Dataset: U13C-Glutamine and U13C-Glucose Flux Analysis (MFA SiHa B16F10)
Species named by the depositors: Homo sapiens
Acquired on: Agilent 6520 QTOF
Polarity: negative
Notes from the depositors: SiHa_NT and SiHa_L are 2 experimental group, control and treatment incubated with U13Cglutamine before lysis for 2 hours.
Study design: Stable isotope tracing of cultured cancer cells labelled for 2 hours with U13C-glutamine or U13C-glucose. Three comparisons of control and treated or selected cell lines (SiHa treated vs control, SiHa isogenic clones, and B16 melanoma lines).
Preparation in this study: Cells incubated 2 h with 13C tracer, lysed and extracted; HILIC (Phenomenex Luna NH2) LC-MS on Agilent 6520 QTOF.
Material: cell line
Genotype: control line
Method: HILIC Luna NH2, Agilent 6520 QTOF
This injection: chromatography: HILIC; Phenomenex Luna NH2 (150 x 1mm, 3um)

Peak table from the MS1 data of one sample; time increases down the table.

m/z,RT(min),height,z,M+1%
428.835,20.93,1.3e3,-,-
285.096,20.95,1.4e3,-,-
459.305,20.95,1.1e3,-,-
271.880,20.97,1.1e3,-,-
475.305,20.97,1.1e3,-,-
176.979,20.98,1.5e3,-,-
177.897,20.98,1.0e3,-,-
312.984,21.00,1.4e3,-,-
537.805,21.02,1.2e3,-,-
271.096,21.07,1.0e3,-,-
516.806,21.08,1.2e3,-,-
317.891,21.08,1.2e3,-,-
332.877,21.10,9.7e2,-,-
208.071,21.12,1.3e3,-,-
658.796,21.12,1.0e3,-,-
249.013,21.12,9.9e2,-,-
340.897,21.12,9.9e2,-,-
260.919,21.13,1.9e3,-,-
311.093,21.13,1.5e3,-,-
233.044,21.13,1.4e3,-,-
463.274,21.13,9.8e2,-,-
193.051,21.15,1.5e3,-,-
700.802,21.15,1.1e3,-,-
295.888,21.17,1.2e3,-,-
514.951,21.20,9.9e2,-,-
304.170,21.20,9.7e2,-,-
330.900,21.22,1.8e3,-,-
198.954,21.22,1.2e3,-,-
551.808,21.22,1.0e3,-,-
134.971,21.23,1.5e3,-,-
275.107,21.25,1.3e3,-,-
551.820,21.25,1.1e3,-,-
254.958,21.28,1.5e3,-,-
177.033,21.28,1.2e3,-,-
516.795,21.28,1.1e3,-,-
208.069,21.30,1.3e3,-,-
211.914,21.30,1.1e3,-,-
492.800,21.30,1.1e3,-,-
285.096,21.30,1.0e3,-,-
431.834,21.32,1.5e3,-,-
595.796,21.32,1.1e3,-,-
157.123,21.33,1.3e3,-,-
475.302,21.33,1.2e3,-,-
459.308,21.33,1.1e3,-,-
348.858,21.33,1.0e3,-,-
312.986,21.35,1.7e3,1,35
176.976,21.35,1.6e3,-,-
146.029,21.35,1.2e3,-,-
376.854,21.35,9.9e2,3,56
134.972,21.37,1.8e3,-,-
271.883,21.37,1.2e3,-,-
193.053,21.37,1.1e3,-,-
311.088,21.37,1.1e3,-,-
310.091,21.38,1.4e3,-,-
177.035,21.38,1.2e3,-,-
514.945,21.38,1.1e3,-,-
432.261,21.38,9.9e2,-,-
473.289,21.38,9.9e2,-,-
264.007,21.42,1.1e3,-,-
432.830,21.43,1.4e3,-,-
319.889,21.45,1.1e3,-,-
551.818,21.47,1.1e3,-,-
356.850,21.47,9.8e2,-,-
248.868,21.48,1.3e3,-,-
270.932,21.50,1.9e3,-,-
956.974,21.50,1.3e3,-,-
461.289,21.50,1.1e3,-,-
526.998,21.52,2.8e3,-,-
554.815,21.52,1.4e3,-,-
400.859,21.52,1.4e3,-,-
351.863,21.52,1.1e3,-,-
271.881,21.52,1.0e3,-,-
340.891,21.53,1.3e3,-,-
285.094,21.53,1.1e3,-,-
442.016,21.55,1.4e3,-,-
447.032,21.57,1.7e3,-,-
264.010,21.57,1.4e3,-,-
595.801,21.57,1.3e3,-,-
198.956,21.57,9.9e2,-,-
521.982,21.58,2.4e3,-,-
348.859,21.58,1.3e3,-,-
265.004,21.58,1.1e3,-,-
317.889,21.58,1.0e3,-,-
314.883,21.60,1.4e3,-,-
309.086,21.62,1.7e3,-,-
353.858,21.63,2.8e3,-,-
285.048,21.63,1.4e3,-,-
177.896,21.63,1.1e3,-,-
193.050,21.63,1.1e3,-,-
428.837,21.65,1.4e3,-,-
196.990,21.65,1.2e3,-,-
254.956,21.68,1.4e3,-,-
208.070,21.68,1.3e3,-,-
271.094,21.68,1.0e3,-,-
473.294,21.68,9.8e2,-,-
308.838,21.68,9.6e2,-,-
212.913,21.70,2.2e3,-,-
310.088,21.70,1.5e3,-,-
319.888,21.70,1.2e3,-,-
459.830,21.70,1.1e3,-,-
175.958,21.70,1.1e3,-,-
176.922,21.73,2.5e3,-,-
248.972,21.73,1.2e3,-,-
691.978,21.73,1.2e3,-,-
255.231,21.75,1.1e3,-,-
288.913,21.75,1.0e3,-,-
351.857,21.75,9.8e2,-,-
658.794,21.77,1.4e3,-,-
400.860,21.77,1.3e3,-,-
264.006,21.77,1.2e3,-,-
311.087,21.80,1.0e3,-,-
431.834,21.83,1.7e3,-,-
621.819,21.83,1.2e3,-,-
319.887,21.87,1.6e3,-,-
514.942,21.87,1.1e3,-,-
176.980,21.90,1.5e3,-,-
233.047,21.90,1.4e3,-,-
416.268,21.90,1.4e3,-,-
193.052,21.90,1.1e3,-,-
475.306,21.90,1.0e3,-,-
270.931,21.92,1.8e3,-,-
264.009,21.92,1.1e3,-,-
314.888,21.93,1.3e3,-,-
538.804,21.93,1.0e3,-,-
249.017,21.93,9.9e2,-,-
276.928,21.95,1.2e3,-,-
956.975,21.97,1.6e3,-,-
255.234,21.97,1.1e3,-,-
211.915,21.97,1.0e3,-,-
691.975,21.98,2.3e3,-,-
1030.012,21.98,1.7e3,-,-
516.813,21.98,1.4e3,-,-
597.815,21.98,1.1e3,-,-
265.006,21.98,1.0e3,-,-
1033.990,21.98,9.9e2,-,-
390.247,22.00,1.0e3,-,-
320.886,22.00,9.7e2,-,-
259.921,22.02,3.0e3,-,-
273.883,22.03,2.5e3,-,-
381.905,22.03,1.2e3,-,-
614.784,22.03,1.1e3,1,46
168.963,22.05,1.4e3,-,-
150.941,22.07,1.5e3,-,-
317.891,22.07,1.5e3,-,-
550.763,22.07,1.1e3,-,-
434.970,22.12,1.3e3,-,-
295.889,22.12,1.2e3,-,-
698.764,22.12,9.8e2,-,-
454.830,22.12,9.6e2,-,-
176.976,22.13,1.8e3,-,-
544.844,22.13,1.4e3,-,-
376.856,22.13,1.3e3,-,-
310.091,22.15,1.1e3,-,-
311.092,22.15,9.8e2,-,-
492.796,22.15,9.5e2,-,-
672.754,22.17,1.1e3,-,-
595.797,22.18,1.9e3,-,-
432.260,22.18,1.0e3,-,-
198.953,22.18,9.8e2,-,-
422.863,22.18,9.7e2,-,-
252.920,22.20,1.0e3,-,-
271.094,22.22,9.7e2,-,-
351.859,22.22,9.5e2,-,-
275.881,22.23,2.2e3,-,-
254.905,22.23,2.1e3,-,-
340.895,22.23,1.2e3,-,-
264.011,22.25,1.4e3,-,-
447.271,22.25,9.9e2,-,-
254.957,22.27,1.3e3,-,-
475.306,22.27,1.0e3,-,-
174.059,22.28,2.4e3,-,-
198.954,22.28,1.3e3,-,-
374.856,22.30,2.0e3,-,-
550.768,22.30,1.2e3,-,-
141.016,22.30,9.6e2,-,-
596.816,22.32,3.1e3,-,-
356.994,22.32,1.7e3,1,35
516.800,22.32,1.4e3,-,-
177.037,22.33,1.2e3,-,-
192.069,22.33,1.1e3,-,-
176.925,22.35,3.0e3,-,-
681.792,22.37,1.9e3,-,-
416.266,22.37,1.0e3,-,-
295.889,22.40,1.4e3,-,-
271.880,22.40,9.7e2,-,-
330.902,22.42,1.4e3,-,-
275.106,22.42,1.3e3,-,-
270.931,22.43,2.0e3,-,-
276.930,22.43,1.2e3,-,-
432.264,22.43,1.1e3,-,-
475.299,22.45,1.1e3,-,-
332.882,22.45,1.1e3,-,-
778.778,22.45,9.7e2,-,-
701.800,22.47,1.4e3,-,-
561.815,22.47,1.3e3,-,-
265.006,22.48,1.1e3,-,-
177.895,22.48,1.1e3,-,-
196.995,22.48,9.7e2,-,-
314.886,22.50,1.3e3,-,-
559.809,22.50,1.2e3,-,-
